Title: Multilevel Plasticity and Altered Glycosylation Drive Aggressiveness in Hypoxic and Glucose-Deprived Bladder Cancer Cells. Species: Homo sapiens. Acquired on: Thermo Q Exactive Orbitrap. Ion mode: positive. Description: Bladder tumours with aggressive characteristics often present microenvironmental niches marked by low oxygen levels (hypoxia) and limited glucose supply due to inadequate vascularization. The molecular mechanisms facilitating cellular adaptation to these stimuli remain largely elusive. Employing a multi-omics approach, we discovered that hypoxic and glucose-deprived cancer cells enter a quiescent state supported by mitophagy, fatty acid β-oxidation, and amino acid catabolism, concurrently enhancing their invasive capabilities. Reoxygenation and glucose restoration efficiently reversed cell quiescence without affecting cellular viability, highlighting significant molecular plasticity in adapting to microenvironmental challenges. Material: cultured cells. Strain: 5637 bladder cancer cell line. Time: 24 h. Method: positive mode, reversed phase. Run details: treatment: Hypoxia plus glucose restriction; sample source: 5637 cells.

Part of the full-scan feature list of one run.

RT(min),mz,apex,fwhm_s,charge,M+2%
11.79,157.0835,5.1e4,8,-,-
11.79,139.0747,5.0e4,27,-,-
11.79,149.0743,4.6e4,13,-,-
11.81,136.0343,8.6e4,11,-,-
11.84,583.5460,5.9e4,11,-,-
11.84,223.0964,4.5e4,17,-,-
11.84,514.4415,4.0e4,12,-,-
11.86,778.5352,5.5e4,23,-,-
11.86,591.4579,5.3e4,13,-,-
11.88,365.2871,6.0e4,32,-,-
11.88,150.0433,5.9e4,9,-,-
11.88,193.1431,4.3e4,20,-,-
11.90,151.0965,2.6e5,399,-,-
11.90,477.4286,4.4e4,17,-,-
11.92,185.1144,6.5e4,43,-,-
11.92,812.6131,6.1e4,43,-,-
11.92,174.0664,5.7e4,53,-,-
11.92,196.1261,5.4e4,68,-,-
11.92,199.1300,4.9e4,16,-,-
11.92,553.4981,4.3e4,12,-,-
11.95,440.3519,8.4e4,5,-,-
11.95,538.5554,6.4e4,33,-,-
11.95,438.3786,4.7e4,19,-,-
11.97,194.0800,9.0e4,330,-,-
11.97,256.2268,8.8e4,7,-,-
11.97,150.0430,5.3e4,15,-,-
11.99,649.5352,4.9e4,5,-,-
11.99,166.0487,4.1e4,8,-,-
12.01,136.0649,3.7e5,9,-,-
12.01,188.9577,8.3e4,256,-,-
12.04,245.1357,6.9e4,8,-,-
12.04,534.4576,6.9e4,29,-,-
12.04,576.5696,6.2e4,226,-,-
12.04,270.3153,6.1e4,8,-,-
12.04,137.1070,6.0e4,33,-,-
12.04,283.1750,5.1e4,16,-,-
12.04,153.1275,4.9e4,21,-,-
12.06,81.0177,6.4e4,47,-,-
12.06,578.5858,6.0e4,56,-,-
12.06,110.0717,5.0e4,16,-,-
12.06,128.0818,4.8e4,5,-,-
12.08,628.1935,1.5e5,5,-,-
12.08,447.3470,6.4e4,20,-,-
12.08,117.0914,5.2e4,23,-,-
12.08,529.4998,4.9e4,16,-,-
12.10,207.1590,5.2e4,36,-,-
12.10,519.4580,5.0e4,56,-,-
12.10,639.5512,4.3e4,17,-,-
12.12,766.5698,6.7e4,87,-,-
12.12,128.1435,4.7e4,25,-,-
12.15,538.1625,2.7e5,28,-,-
12.15,147.0917,9.3e4,338,-,-
12.15,149.1173,7.4e4,92,-,-
12.15,174.1356,5.4e4,45,-,-
12.17,908.2339,8.2e4,303,-,-
12.17,482.4050,4.9e4,28,-,-
12.17,550.5336,4.4e4,5,-,-
12.19,171.0991,5.6e4,49,-,-
12.19,115.0757,5.5e4,8,-,-
12.21,539.1631,1.1e5,25,-,-
12.21,317.1147,4.3e4,12,-,-
12.24,136.0379,2.5e5,8,-,-
12.24,807.5700,1.7e5,108,-,-
12.24,516.4262,8.3e4,11,-,-
12.24,497.4896,5.7e4,21,-,-
12.24,680.4785,5.6e4,33,-,-
12.28,548.5486,8.6e4,275,-,-
12.28,190.1224,5.3e4,43,-,-
12.28,242.2841,5.3e4,21,-,-
12.28,776.5791,5.0e4,8,-,-
12.28,617.5307,4.8e4,8,-,-
12.30,130.0435,8.2e4,321,-,-
12.30,664.4557,6.7e4,35,-,-
12.30,206.1175,4.3e4,8,-,-
12.33,910.2341,6.5e4,89,-,-
12.33,283.1750,5.6e4,44,-,-
12.33,778.5352,5.5e4,11,-,-
12.33,759.2197,5.4e4,57,-,-
12.35,135.9807,3.2e5,9,-,-
12.35,719.5756,5.6e4,32,-,-
12.35,530.4718,5.4e4,20,-,-
12.35,644.5416,5.1e4,23,-,-
12.35,465.4288,4.7e4,15,-,-
12.37,596.5429,2.6e5,283,1,-
12.37,606.5273,1.8e5,282,1,-
12.37,757.5547,1.1e5,192,-,-
12.37,159.1573,8.9e4,185,-,-
12.37,561.5594,8.6e4,300,-,-
12.37,431.3519,7.5e4,31,-,-
12.37,150.0434,6.6e4,25,-,-
12.37,477.4286,6.0e4,25,-,-
12.37,546.5322,5.7e4,35,-,-
12.37,548.5182,5.5e4,31,-,-
12.37,130.1195,5.5e4,53,-,-
12.37,705.5801,5.3e4,24,-,-
12.37,377.2870,5.1e4,35,-,-
12.37,200.1645,4.8e4,9,-,-
12.37,86.0607,4.8e4,13,-,-
12.39,806.5668,3.1e5,111,-,-
12.39,620.5424,1.9e5,294,1,-
12.39,618.5269,1.3e5,283,-,-
12.39,630.5268,9.6e4,300,-,-
12.39,112.0509,8.9e4,304,-,-
12.39,84.5089,7.5e4,49,-,-
12.39,599.5617,5.8e4,11,-,-
12.39,560.5473,5.3e4,37,-,-
12.41,832.5821,3.0e5,123,-,-
12.41,594.5274,2.0e5,304,1,-
12.41,586.5582,1.5e5,290,-,-
12.41,579.5139,9.2e4,279,-,-
12.41,564.5695,7.9e4,272,-,-
12.41,591.5142,7.8e4,196,-,-
12.41,495.4755,6.9e4,41,-,-
12.41,605.5316,6.5e4,84,-,-
12.41,603.5142,6.1e4,48,-,-
12.41,91.0548,5.5e4,51,-,-
12.41,546.5033,5.3e4,12,-,-
12.44,608.5428,2.2e5,284,1,-
12.44,572.5429,1.2e5,306,-,-
12.44,634.5576,9.5e4,283,-,-
12.44,536.5486,5.5e4,84,-,-
12.46,582.5276,1.9e5,306,-,-
12.46,350.3415,1.7e5,7,-,-
12.46,616.5118,6.4e4,36,-,-
12.46,137.0339,6.2e4,8,-,-
12.46,585.5455,6.0e4,55,-,-
12.46,793.5899,6.0e4,44,-,-
12.46,130.1543,5.1e4,5,-,-
12.46,139.9876,4.8e4,9,-,-
12.48,756.5512,2.0e5,189,-,-
12.48,632.5423,1.4e5,294,-,-
12.48,150.0433,6.9e4,16,-,-
12.48,579.4586,6.0e4,15,-,-
12.50,833.5855,1.5e5,111,-,-
12.50,559.5448,1.4e5,294,-,-
12.50,833.2384,9.5e4,298,-,-
12.50,514.4825,6.3e4,84,-,-
12.50,166.0486,5.1e4,7,-,-
12.53,168.1244,1.0e5,489,-,-
12.53,216.1747,8.7e4,466,-,-
12.55,604.5125,8.6e4,312,-,-
12.55,624.5226,6.2e4,64,-,-
12.55,512.4756,6.2e4,32,-,-
12.55,214.1261,5.8e4,37,-,-
12.57,174.0888,6.7e4,57,-,-
12.57,185.1145,6.1e4,11,-,-
12.57,178.0320,5.7e4,7,-,-
12.57,379.3027,5.2e4,24,-,-
12.57,169.1223,4.7e4,8,-,-
12.59,803.5405,3.1e5,5,1,22
12.59,261.1484,2.8e5,7,-,-
12.59,273.1670,2.4e5,11,-,-
12.59,533.4540,2.2e5,17,-,-
12.59,464.3732,1.7e5,5,-,-
12.59,436.3418,1.7e5,5,-,-
12.59,397.2920,1.6e5,5,-,-
12.59,391.0720,1.5e5,4,-,-
12.59,519.4386,1.3e5,12,-,-
12.59,86.0970,8.5e4,192,-,-
12.59,134.0603,8.1e4,29,-,-
12.59,115.0757,6.5e4,9,-,-
12.59,207.1590,5.6e4,8,-,-
12.61,391.4892,1.7e5,5,-,-
12.61,528.3542,1.3e5,5,-,-
12.61,174.1414,9.4e4,37,-,-
12.61,245.1359,8.4e4,7,-,-
12.61,150.0486,8.2e4,12,-,-
12.61,240.1804,8.1e4,390,-,-
12.61,130.1684,8.1e4,12,-,-
12.61,562.5577,6.4e4,49,-,-
12.61,206.1175,5.1e4,9,-,-
12.64,114.0980,7.3e4,32,-,-
12.64,161.1324,5.3e4,32,-,-
12.66,139.0747,5.4e4,40,-,-
12.66,86.0607,5.1e4,44,-,-
12.68,239.1488,3.0e5,312,-,-
12.68,718.5363,1.7e5,119,1,-
12.68,425.3046,1.3e5,8,-,-
12.68,613.5365,1.2e5,302,-,-
12.68,130.1507,1.0e5,131,-,-
12.68,579.4584,6.5e4,89,-,-
12.68,117.0954,6.1e4,86,-,-
12.68,261.1307,5.4e4,12,-,-
12.70,388.3419,2.2e5,7,-,-
12.70,259.1903,1.0e5,7,-,-
12.70,635.5199,8.4e4,311,-,-
12.70,129.0547,8.1e4,5,-,-
12.70,84.5087,7.7e4,9,-,-
12.70,519.5129,6.1e4,19,-,-
12.70,486.5035,5.5e4,27,-,-
12.70,621.5435,5.4e4,9,-,-
12.70,560.5471,5.4e4,5,-,-
12.70,111.0444,5.3e4,12,-,-
12.72,598.5585,1.6e5,282,1,-
12.72,393.2977,1.3e5,5,-,-
12.72,570.5279,1.2e5,310,-,-
12.72,583.5451,6.4e4,45,-,-
12.72,633.5438,5.4e4,79,-,-
12.72,600.5720,5.4e4,17,-,-
12.72,482.4051,5.3e4,17,-,-
